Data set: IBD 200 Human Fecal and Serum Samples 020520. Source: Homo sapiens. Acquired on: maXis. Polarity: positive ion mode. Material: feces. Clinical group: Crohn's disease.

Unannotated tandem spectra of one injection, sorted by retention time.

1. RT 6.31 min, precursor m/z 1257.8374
mz: [868.5349, 867.5317, 866.5356, 865.5301, 864.5235, 863.5135, 829.5555, 476.2436, 475.2404, 474.2432, 473.3235, 473.2395, 472.2303, 471.2249]
int: [5, 12, 18, 31, 7, 15, 5, 9, 29, 24, 6, 100, 6, 23]

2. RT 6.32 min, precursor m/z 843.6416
mz: [626.3853, 417.3266, 416.3242, 415.3195, 413.2641, 398.3144, 397.3110, 395.2900, 357.2774]
int: [5, 6, 34, 80, 5, 27, 100, 7, 11]

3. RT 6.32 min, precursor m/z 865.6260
mz: [475.3303, 475.2363, 474.3267, 474.2410, 473.3236, 473.2404, 471.2236, 413.2649]
int: [4, 6, 26, 6, 100, 22, 13, 6]

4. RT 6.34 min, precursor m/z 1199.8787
mz: [809.5790, 808.5783, 807.5750, 806.5633, 805.5580, 433.2903, 416.2861, 415.2822, 414.2690, 413.2669]
int: [15, 48, 100, 10, 17, 7, 23, 96, 26, 81]

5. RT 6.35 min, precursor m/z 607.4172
mz: [607.4081, 605.2953, 449.2590, 447.2485, 429.2268, 412.2747, 411.7666, 411.2643, 410.7633, 410.2556, 403.2664, 402.7518, 402.2556, 359.2869, 358.2806, 357.2794, 355.2627, 339.2736]
int: [4, 5, 5, 8, 5, 14, 14, 23, 10, 34, 4, 5, 12, 4, 18, 100, 6, 5]

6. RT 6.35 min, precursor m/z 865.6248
mz: [475.3287, 475.2381, 474.3259, 474.2416, 473.3238, 473.2391, 472.2270, 471.2260, 413.2671]
int: [6, 14, 32, 8, 100, 42, 4, 14, 8]

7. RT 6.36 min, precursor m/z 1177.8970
mz: [787.5959, 786.5961, 785.5923, 784.5822, 783.5829, 768.5913, 767.5829, 393.2989, 377.2914, 376.2928, 375.2885, 373.2769, 358.2825, 357.2785]
int: [19, 58, 100, 7, 9, 7, 10, 7, 4, 11, 49, 5, 28, 99]

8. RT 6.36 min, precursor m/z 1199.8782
mz: [809.5806, 808.5806, 807.5753, 806.5581, 805.5560, 433.2946, 417.2927, 416.2848, 415.2827, 414.2690, 413.2647]
int: [15, 49, 100, 7, 14, 7, 6, 20, 85, 16, 50]

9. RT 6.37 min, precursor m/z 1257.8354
mz: [868.5348, 867.5324, 866.5379, 865.5352, 863.5106, 476.2400, 475.2388, 474.2440, 473.3300, 473.2413, 472.2287, 471.2233]
int: [9, 8, 21, 29, 13, 6, 31, 20, 8, 100, 4, 23]

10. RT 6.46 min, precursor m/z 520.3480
mz: [520.3416, 337.2766, 184.0734, 124.9985, 104.1075, 86.0961]
int: [8, 4, 100, 11, 29, 6]

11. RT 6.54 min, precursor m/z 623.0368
mz: [623.0321, 558.0165, 541.0121, 540.0063, 478.9824, 477.9890, 475.9922, 457.9789, 455.9866, 415.9717, 413.9750, 393.9698, 351.9590, 331.9562, 289.9427]
int: [100, 26, 11, 84, 4, 24, 12, 5, 14, 13, 9, 14, 6, 6, 4]

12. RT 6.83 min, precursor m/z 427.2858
mz: [427.2826, 195.0993, 145.1343, 123.0413]
int: [100, 5, 10, 7]

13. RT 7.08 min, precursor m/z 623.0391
mz: [623.0326, 558.0170, 541.0108, 540.0056, 477.9892, 475.9944, 455.9876, 415.9705, 413.9762, 393.9693, 351.9598, 331.9538, 125.9910]
int: [100, 24, 8, 75, 31, 12, 9, 7, 7, 10, 5, 5, 4]

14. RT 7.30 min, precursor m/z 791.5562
mz: [791.5468, 452.2763, 451.2728, 435.2589, 434.2685, 433.2622, 421.2692, 416.2547, 415.2544, 412.2478, 399.2859, 360.2939, 359.2939, 237.1143]
int: [56, 22, 100, 5, 14, 69, 4, 18, 48, 4, 6, 5, 9, 4]

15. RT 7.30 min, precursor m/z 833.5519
mz: [460.2433, 459.2439, 458.2498, 457.2453, 82.9436, 80.9480]
int: [10, 28, 28, 100, 6, 22]

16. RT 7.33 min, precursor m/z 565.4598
mz: [563.3475, 360.2973, 359.2938, 341.2811, 323.2729, 303.2262, 263.2021, 249.1846, 245.2292, 237.1870, 235.1708, 235.1275, 223.1718, 221.1523, 209.1530, 204.1809, 195.1404, 177.1655, 169.1203, 163.1443, 149.1317, 109.1002]
int: [5, 35, 100, 19, 18, 5, 5, 8, 6, 7, 6, 4, 10, 4, 7, 7, 12, 12, 5, 4, 11, 5]

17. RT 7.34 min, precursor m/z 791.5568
mz: [791.5481, 789.4077, 452.2765, 451.2707, 435.2624, 434.2664, 433.2614, 421.2683, 417.2689, 416.2572, 415.2502, 399.1698, 397.2431, 351.1946, 109.1000, 97.0626]
int: [85, 5, 25, 100, 6, 21, 75, 9, 5, 25, 63, 4, 9, 4, 5, 8]

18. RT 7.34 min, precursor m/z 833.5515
mz: [460.2485, 459.2418, 458.2478, 457.2456, 455.3047, 82.9445, 80.9479]
int: [8, 39, 38, 100, 6, 12, 25]

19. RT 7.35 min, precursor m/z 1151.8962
mz: [878.5275, 776.5898, 775.5855, 401.2902, 400.2910, 399.2885]
int: [4, 8, 9, 11, 13, 100]

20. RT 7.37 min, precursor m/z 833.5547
mz: [830.9931, 747.9748, 635.8405, 460.2473, 459.2448, 458.2485, 457.3249, 457.2454, 455.3122, 400.1681, 399.2846, 367.1669, 341.2198, 293.1357, 209.0723, 115.0743, 80.9491]
int: [6, 5, 7, 14, 33, 15, 6, 100, 12, 6, 7, 9, 7, 6, 6, 6, 28]

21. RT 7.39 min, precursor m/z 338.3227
mz: [269.3000, 268.3000, 238.1213, 224.1396, 222.0475, 189.1391, 83.0846]
int: [20, 100, 5, 5, 6, 5, 7]

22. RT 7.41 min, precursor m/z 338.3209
mz: [338.3173, 269.3034, 268.3012, 126.0645, 124.0514, 109.1033]
int: [40, 16, 100, 5, 4, 5]

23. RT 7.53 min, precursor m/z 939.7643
mz: [641.4917, 640.4921, 639.4868, 345.2380]
int: [10, 42, 100, 38]

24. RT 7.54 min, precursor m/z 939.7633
mz: [641.4911, 640.4893, 639.4860, 357.2315, 345.2375, 339.2221]
int: [5, 36, 100, 4, 46, 6]

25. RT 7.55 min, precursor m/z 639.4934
mz: [639.4875, 379.2249, 376.2463, 375.2413, 361.2225, 358.2337, 357.2315, 345.2397, 341.2339, 340.2229, 339.2201, 322.2130, 321.2103, 295.1893, 237.1031, 209.0769, 196.0731]
int: [17, 4, 5, 22, 5, 22, 100, 11, 4, 20, 98, 6, 22, 4, 5, 4, 4]

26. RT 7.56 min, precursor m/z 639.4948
mz: [375.2440, 358.2355, 358.1566, 357.2309, 345.2424, 340.2243, 339.2195, 334.1687, 322.2100, 321.2056, 293.1410, 277.1996, 238.1201, 95.0500]
int: [16, 11, 5, 100, 17, 18, 80, 6, 5, 15, 7, 5, 5, 6]

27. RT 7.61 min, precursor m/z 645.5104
mz: [346.2406, 345.2358, 323.1136, 295.1470, 293.1340, 181.0773, 151.0717, 123.0416]
int: [29, 100, 5, 4, 5, 6, 4, 12]

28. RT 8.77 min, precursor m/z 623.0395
mz: [623.0323, 558.0154, 541.0059, 540.0054, 477.9892, 476.9885, 475.9944, 457.9849, 455.9845, 415.9696, 413.9751, 393.9708, 351.9579, 331.9534, 290.9277, 289.9427, 125.9904]
int: [95, 25, 10, 100, 35, 5, 19, 5, 23, 14, 11, 16, 5, 14, 6, 6, 4]

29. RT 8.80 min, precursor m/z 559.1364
mz: [559.1317, 295.1581, 268.1260, 239.1210, 239.0885, 226.9524, 209.0733, 195.0980, 123.0424, 95.0493]
int: [100, 8, 6, 6, 7, 9, 5, 5, 14, 6]

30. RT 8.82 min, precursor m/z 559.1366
mz: [557.4073, 501.2506, 357.0660, 226.9516, 200.9488, 181.0822, 137.0573, 124.0434, 123.0423, 90.9773]
int: [33, 22, 22, 33, 22, 20, 19, 21, 100, 25]

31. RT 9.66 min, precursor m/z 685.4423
mz: [685.4364, 683.3426, 352.1835, 311.1407, 294.8964, 253.1506, 253.1046, 249.1176, 242.8463, 237.1064, 218.9237, 216.9224, 209.0818, 179.1003, 164.0830, 158.9641, 137.0565, 123.0412, 121.0613, 90.9800]
int: [100, 6, 4, 5, 5, 5, 10, 4, 4, 10, 10, 9, 5, 4, 4, 6, 7, 9, 4, 4]

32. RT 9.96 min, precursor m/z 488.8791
mz: [487.3533, 486.3975, 486.2474, 421.1791, 401.1893, 360.3286, 357.1439, 355.1294, 310.8304, 297.1354, 292.1608, 277.1398, 271.1147, 251.1241, 229.1005, 226.9520, 216.9219, 209.0793, 206.8873, 158.9661, 123.0426, 80.9461]
int: [50, 37, 30, 20, 19, 38, 35, 26, 23, 19, 20, 30, 21, 31, 20, 100, 63, 27, 19, 31, 35, 27]

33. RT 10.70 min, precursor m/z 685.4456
mz: [683.3497, 639.4471, 435.2226, 379.1684, 369.1800, 253.1375, 243.9379, 237.1080, 226.9518, 221.1185, 218.9165, 216.9236, 209.0770, 205.0443, 200.9485, 197.0768, 181.0838, 180.0738, 179.1042, 123.0412, 90.9772, 80.9462]
int: [25, 19, 19, 19, 19, 21, 22, 18, 56, 18, 18, 100, 34, 25, 20, 41, 34, 21, 17, 59, 22, 21]

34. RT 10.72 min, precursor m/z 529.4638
mz: [529.4577, 527.4432, 527.3113, 499.3811, 473.3205, 345.2410, 291.1561, 288.8119, 279.1198, 226.9522, 216.9188, 209.0787, 200.9536, 195.1025, 158.9632, 137.0566, 123.0424, 90.9761, 80.9521, 64.9780]
int: [100, 26, 5, 5, 6, 5, 5, 5, 5, 5, 7, 13, 6, 5, 32, 7, 13, 10, 6, 6]

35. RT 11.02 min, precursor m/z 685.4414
mz: [685.4350, 683.6237, 683.5258, 683.3356, 397.1855, 378.9129, 352.8980, 305.1305, 295.1555, 293.1420, 271.1157, 226.9519, 223.0965, 218.9223, 216.9232, 209.0814, 197.0776, 175.0393, 158.9631, 137.0591, 123.0406, 90.9757]
int: [100, 10, 7, 7, 7, 8, 11, 7, 13, 8, 8, 32, 9, 22, 83, 8, 13, 8, 17, 7, 9, 9]

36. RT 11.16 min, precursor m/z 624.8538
mz: [623.0306, 622.0291, 540.0089, 477.9902, 226.9503, 216.9234]
int: [18, 100, 12, 4, 7, 5]

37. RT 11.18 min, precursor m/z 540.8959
mz: [539.2809, 539.2475, 336.9314, 311.2953, 299.3056, 295.1499, 293.1759, 281.3051, 268.9646, 267.1237, 251.1319, 237.1089, 226.9497, 216.9221, 209.0771, 200.9512, 197.0832, 181.0801, 158.9640, 123.0435, 90.9763, 83.0609]
int: [18, 13, 16, 7, 8, 12, 7, 6, 6, 7, 8, 26, 19, 27, 8, 100, 7, 9, 7, 19, 7, 7]

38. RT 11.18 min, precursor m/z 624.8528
mz: [623.0305, 622.0292, 558.0130, 540.0062, 477.9914, 226.9508, 216.9215, 158.9635]
int: [18, 100, 5, 12, 4, 18, 11, 5]

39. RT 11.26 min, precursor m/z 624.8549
mz: [623.0352, 622.0281, 226.9501, 216.9212]
int: [17, 100, 10, 5]

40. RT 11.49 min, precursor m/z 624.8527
mz: [623.0330, 622.0285, 540.0051, 477.9945, 226.9514, 216.9228, 158.9652]
int: [22, 100, 11, 6, 12, 9, 4]

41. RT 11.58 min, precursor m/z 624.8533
mz: [623.0311, 622.0295, 540.0049, 226.9517, 216.9218]
int: [13, 100, 8, 14, 11]

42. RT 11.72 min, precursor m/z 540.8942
mz: [539.2767, 538.3256, 538.2694, 365.1973, 336.9240, 295.1510, 283.2597, 283.1212, 281.1348, 267.1223, 251.1254, 237.1049, 235.0935, 226.9530, 218.9204, 216.9257, 200.9524, 197.0783, 181.0853, 179.0663, 124.0466, 123.0421]
int: [24, 8, 7, 9, 16, 13, 9, 8, 10, 9, 8, 17, 8, 7, 9, 18, 100, 8, 13, 12, 8, 20]

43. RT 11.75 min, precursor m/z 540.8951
mz: [539.2786, 538.2735, 481.2450, 404.9168, 353.1904, 349.1638, 336.9284, 309.1380, 295.1497, 265.0981, 256.2625, 253.1038, 251.1265, 237.1118, 226.9516, 216.9229, 200.9521, 197.0759, 195.0994, 181.0819, 158.9702, 123.0406]
int: [28, 12, 7, 9, 17, 8, 45, 10, 13, 10, 8, 9, 13, 15, 32, 18, 100, 10, 12, 15, 8, 13]

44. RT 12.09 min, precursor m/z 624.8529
mz: [623.0330, 622.0286, 540.0040, 226.9516, 216.9222, 158.9641]
int: [23, 100, 12, 13, 11, 8]

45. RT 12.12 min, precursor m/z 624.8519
mz: [623.0311, 622.0287, 540.0044, 393.9732, 226.9512, 216.9230, 158.9641, 90.9765]
int: [16, 100, 9, 4, 16, 8, 6, 4]

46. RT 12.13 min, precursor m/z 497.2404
mz: [318.7937, 265.1011, 253.1432, 253.1064, 251.1235, 241.1032, 238.1093, 237.1097, 235.1319, 226.9503, 225.0764, 209.0786, 195.1014, 191.0716, 179.0673, 175.0335, 158.9622, 151.1605, 137.0576, 125.0208, 123.0408, 90.9767]
int: [8, 8, 9, 22, 8, 7, 8, 23, 9, 36, 10, 13, 8, 7, 15, 10, 67, 6, 11, 12, 45, 100]

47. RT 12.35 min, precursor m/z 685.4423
mz: [685.4367, 683.6390, 683.5456, 412.8458, 354.8899, 352.8987, 351.1729, 342.8663, 327.1461, 251.1000, 237.1128, 226.9516, 218.9200, 216.9228, 209.0804, 200.9563, 197.0782, 195.1009, 177.0879, 163.0738, 158.9629, 123.0414]
int: [100, 21, 5, 6, 6, 8, 5, 5, 7, 6, 7, 46, 20, 40, 7, 5, 10, 7, 5, 5, 13, 9]

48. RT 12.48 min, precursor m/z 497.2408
mz: [365.1959, 291.1597, 253.0970, 251.1255, 237.1111, 226.9514, 208.8891, 207.0992, 194.0840, 193.0855, 191.0679, 191.0292, 181.0847, 179.0676, 175.0350, 173.0190, 165.0511, 158.9625, 137.0589, 123.0416, 90.9762, 83.0604]
int: [6, 8, 7, 13, 21, 46, 7, 6, 6, 12, 6, 6, 17, 7, 6, 6, 9, 100, 11, 18, 51, 10]

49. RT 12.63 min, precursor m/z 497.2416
mz: [495.2596, 367.1701, 363.1791, 336.8144, 319.2383, 295.1568, 281.1367, 252.9680, 251.1283, 251.0863, 237.1115, 226.9517, 207.0992, 193.1222, 181.0845, 177.0868, 163.0718, 158.9636, 137.0577, 132.9870, 123.0425, 90.9769]
int: [14, 6, 6, 6, 6, 7, 7, 5, 9, 7, 14, 51, 6, 6, 14, 6, 7, 81, 11, 9, 19, 100]

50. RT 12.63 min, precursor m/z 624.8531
mz: [623.0293, 622.0291, 558.0201, 540.0059, 477.9867, 226.9513, 216.9205]
int: [14, 100, 6, 10, 7, 12, 12]

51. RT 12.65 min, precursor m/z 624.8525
mz: [623.0333, 622.0284, 540.0074, 477.9891, 226.9508, 218.9170, 216.9235]
int: [14, 100, 9, 4, 12, 6, 9]

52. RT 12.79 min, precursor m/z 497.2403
mz: [495.2278, 391.2124, 318.7971, 307.1503, 295.1541, 277.1416, 267.1161, 251.1194, 251.0886, 237.1159, 235.1335, 226.9516, 221.1116, 209.0780, 181.0846, 179.0696, 163.0708, 162.9969, 158.9642, 123.0433, 121.0619, 90.9763]
int: [10, 8, 8, 10, 10, 8, 11, 16, 9, 17, 11, 90, 12, 17, 10, 11, 9, 8, 100, 22, 11, 62]

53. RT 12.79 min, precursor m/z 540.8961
mz: [539.2747, 483.2540, 410.2247, 404.9107, 336.9275, 335.1853, 311.2905, 295.1512, 279.1289, 253.1409, 237.1124, 235.1283, 235.0913, 226.9505, 223.0959, 216.9233, 200.9524, 195.1006, 193.0845, 158.9620, 137.0607, 123.0418]
int: [14, 5, 5, 6, 34, 7, 7, 8, 7, 6, 7, 5, 6, 18, 7, 8, 100, 8, 11, 5, 5, 7]

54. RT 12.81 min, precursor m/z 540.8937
mz: [539.3433, 539.2787, 538.2680, 336.9270, 295.1541, 279.1561, 253.1072, 251.1211, 237.1084, 226.9540, 218.9202, 216.9258, 208.8916, 200.9507, 195.1007, 193.0837, 181.0870, 179.0652, 158.9648, 137.0559, 123.0406, 83.0592]
int: [13, 16, 11, 32, 11, 7, 10, 11, 14, 17, 13, 10, 8, 100, 8, 12, 10, 13, 10, 8, 17, 10]

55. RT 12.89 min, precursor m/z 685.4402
mz: [685.4375, 683.6282, 683.5463, 627.5620, 465.0070, 420.8804, 410.8620, 323.1453, 310.9253, 289.1389, 265.1069, 251.0860, 239.0857, 226.9513, 218.9208, 216.9206, 195.0965, 175.0361, 137.0575, 132.9887, 123.0441, 90.9770]
int: [100, 21, 5, 7, 5, 6, 6, 5, 5, 5, 5, 5, 6, 41, 16, 68, 5, 5, 8, 5, 11, 5]

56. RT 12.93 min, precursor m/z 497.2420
mz: [353.1724, 336.8062, 318.7871, 293.1369, 253.0965, 251.1206, 237.1067, 235.1315, 235.0945, 226.9518, 223.0950, 219.0979, 209.0798, 193.0808, 179.0699, 175.0339, 163.0712, 158.9637, 123.0408, 121.0627, 90.9767, 83.0590]
int: [8, 8, 9, 8, 9, 7, 8, 12, 6, 63, 14, 7, 10, 13, 8, 6, 6, 100, 9, 6, 76, 7]

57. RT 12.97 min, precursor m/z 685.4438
mz: [685.4359, 683.6919, 683.6277, 412.8541, 311.1487, 298.9744, 279.1624, 277.1379, 237.1093, 235.1318, 226.9502, 218.9204, 216.9214, 206.8945, 193.0850, 179.0681, 165.0888, 158.9654, 137.0599, 132.9854, 123.0426, 90.9752]
int: [100, 3, 6, 3, 4, 3, 3, 3, 3, 4, 24, 13, 25, 4, 3, 3, 4, 4, 6, 3, 5, 5]

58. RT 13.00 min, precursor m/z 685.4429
mz: [685.4352, 683.6241, 419.4375, 367.1678, 352.8999, 351.1893, 342.8649, 341.1573, 311.1366, 267.1141, 226.9525, 218.9205, 217.9279, 216.9222, 200.9548, 195.1002, 193.1179, 181.0840, 158.9631, 132.9850, 123.0382, 90.9762]
int: [100, 3, 1, 1, 2, 2, 2, 1, 2, 1, 9, 6, 1, 13, 3, 2, 1, 2, 6, 1, 2, 2]

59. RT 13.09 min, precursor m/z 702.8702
mz: [430.9075, 362.9240, 294.9397, 226.9524, 200.9489, 158.9628, 90.9766]
int: [11, 21, 5, 100, 4, 14, 12]

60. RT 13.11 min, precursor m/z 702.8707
mz: [430.9120, 362.9240, 294.9394, 227.9541, 226.9509, 158.9660, 90.9769]
int: [8, 18, 8, 7, 100, 16, 8]

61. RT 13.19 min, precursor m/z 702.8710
mz: [430.9162, 362.9260, 294.9376, 227.9541, 226.9516, 158.9638]
int: [6, 23, 5, 5, 100, 17]

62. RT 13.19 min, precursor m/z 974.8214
mz: [770.8438, 702.8632, 635.8815, 634.8769, 572.8432, 567.8906, 566.8848, 499.8968, 498.9010, 431.9241, 430.9138, 362.9269, 294.9383, 226.9509, 158.9645]
int: [9, 19, 4, 20, 5, 4, 51, 5, 47, 4, 100, 39, 10, 53, 8]

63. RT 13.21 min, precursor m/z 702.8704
mz: [430.9131, 362.9253, 294.9377, 226.9510, 158.9641, 90.9760]
int: [13, 20, 8, 100, 16, 7]

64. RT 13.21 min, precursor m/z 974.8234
mz: [770.8535, 702.8581, 635.8666, 634.8762, 566.8857, 499.9045, 498.8997, 431.9117, 430.9147, 362.9255, 311.1514, 294.9359, 228.9554, 226.9519, 158.9637, 90.9777]
int: [11, 20, 4, 15, 44, 6, 38, 6, 100, 46, 4, 7, 4, 54, 15, 6]
